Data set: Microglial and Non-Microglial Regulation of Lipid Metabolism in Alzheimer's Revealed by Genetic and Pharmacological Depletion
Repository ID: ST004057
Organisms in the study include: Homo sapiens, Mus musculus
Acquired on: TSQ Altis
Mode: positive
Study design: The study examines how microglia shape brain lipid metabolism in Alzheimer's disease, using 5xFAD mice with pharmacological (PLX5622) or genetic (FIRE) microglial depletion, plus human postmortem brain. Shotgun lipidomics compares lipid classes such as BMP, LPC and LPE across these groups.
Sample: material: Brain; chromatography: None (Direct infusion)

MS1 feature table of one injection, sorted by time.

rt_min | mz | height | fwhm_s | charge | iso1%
6.70 | 869.5 | 2.8e5 | 13 | - | -
6.70 | 994.0 | 2.8e5 | 18 | - | -
6.70 | 953.5 | 2.8e5 | 16 | - | -
6.71 | 963.6 | 3.7e5 | 18 | - | -
6.71 | 757.3 | 3.5e5 | 10 | - | -
6.71 | 666.0 | 3.4e5 | 35 | - | -
6.71 | 644.4 | 3.2e5 | 25 | - | -
6.71 | 645.3 | 3.1e5 | 15 | - | -
6.71 | 667.6 | 3.0e5 | 28 | - | -
6.71 | 673.1 | 3.0e5 | 20 | - | -
6.71 | 949.2 | 2.8e5 | 6 | - | -
6.71 | 623.2 | 2.8e5 | 22 | - | -
6.71 | 861.2 | 2.7e5 | 16 | - | -
6.71 | 658.0 | 2.5e5 | 10 | - | -
6.73 | 686.9 | 3.4e5 | 52 | - | -
6.73 | 602.8 | 3.2e5 | 20 | - | -
6.73 | 941.9 | 2.8e5 | 41 | - | -
6.73 | 697.7 | 2.7e5 | 7 | - | -
6.73 | 965.2 | 2.4e5 | 6 | - | -
6.73 | 665.2 | 2.2e5 | 8 | - | -
6.73 | 921.9 | 2.0e5 | 6 | - | -
6.74 | 974.6 | 3.0e5 | 7 | - | -
6.74 | 973.7 | 2.8e5 | 26 | - | -
6.74 | 886.7 | 2.8e5 | 8 | - | -
6.75 | 985.2 | 3.3e5 | 10 | - | -
6.75 | 615.0 | 3.3e5 | 17 | - | -
6.75 | 915.2 | 3.0e5 | 25 | - | -
6.75 | 957.3 | 3.0e5 | 44 | - | -
6.75 | 830.9 | 2.9e5 | 9 | - | -
6.75 | 663.1 | 2.8e5 | 4 | - | -
6.75 | 955.8 | 2.8e5 | 12 | - | -
6.75 | 866.2 | 2.7e5 | 10 | - | -
6.75 | 902.0 | 2.5e5 | 7 | - | -
6.77 | 892.8 | 3.2e5 | 6 | - | -
6.77 | 942.9 | 3.0e5 | 11 | - | -
6.77 | 971.8 | 2.8e5 | 17 | - | -
6.77 | 624.8 | 2.7e5 | 7 | - | -
6.77 | 706.9 | 2.7e5 | 7 | - | -
6.77 | 863.2 | 2.4e5 | 7 | - | -
6.78 | 698.1 | 2.7e5 | 6 | - | -
6.79 | 894.8 | 2.8e5 | 6 | - | -
6.79 | 708.1 | 2.3e5 | 10 | - | -
6.81 | 621.8 | 2.7e5 | 18 | - | -
6.82 | 860.9 | 3.1e5 | 6 | - | -
6.83 | 617.6 | 3.2e5 | 12 | - | -
6.83 | 655.0 | 2.8e5 | 9 | - | -
6.83 | 951.3 | 2.7e5 | 10 | - | -
6.83 | 867.0 | 2.5e5 | 11 | - | -
6.83 | 924.9 | 2.4e5 | 6 | - | -
6.85 | 652.9 | 2.0e5 | 10 | - | -
6.86 | 988.9 | 2.8e5 | 15 | - | -
6.86 | 928.2 | 2.0e5 | 4 | - | -
6.87 | 903.3 | 2.4e5 | 16 | - | -
6.87 | 998.7 | 2.4e5 | 7 | - | -
6.89 | 653.7 | 2.6e5 | 6 | - | -
6.90 | 960.4 | 2.8e5 | 17 | - | -
6.91 | 974.3 | 2.8e5 | 10 | - | -
6.93 | 914.0 | 3.7e5 | 6 | - | -
6.93 | 969.3 | 2.4e5 | 17 | - | -
6.93 | 902.9 | 2.3e5 | 9 | - | -
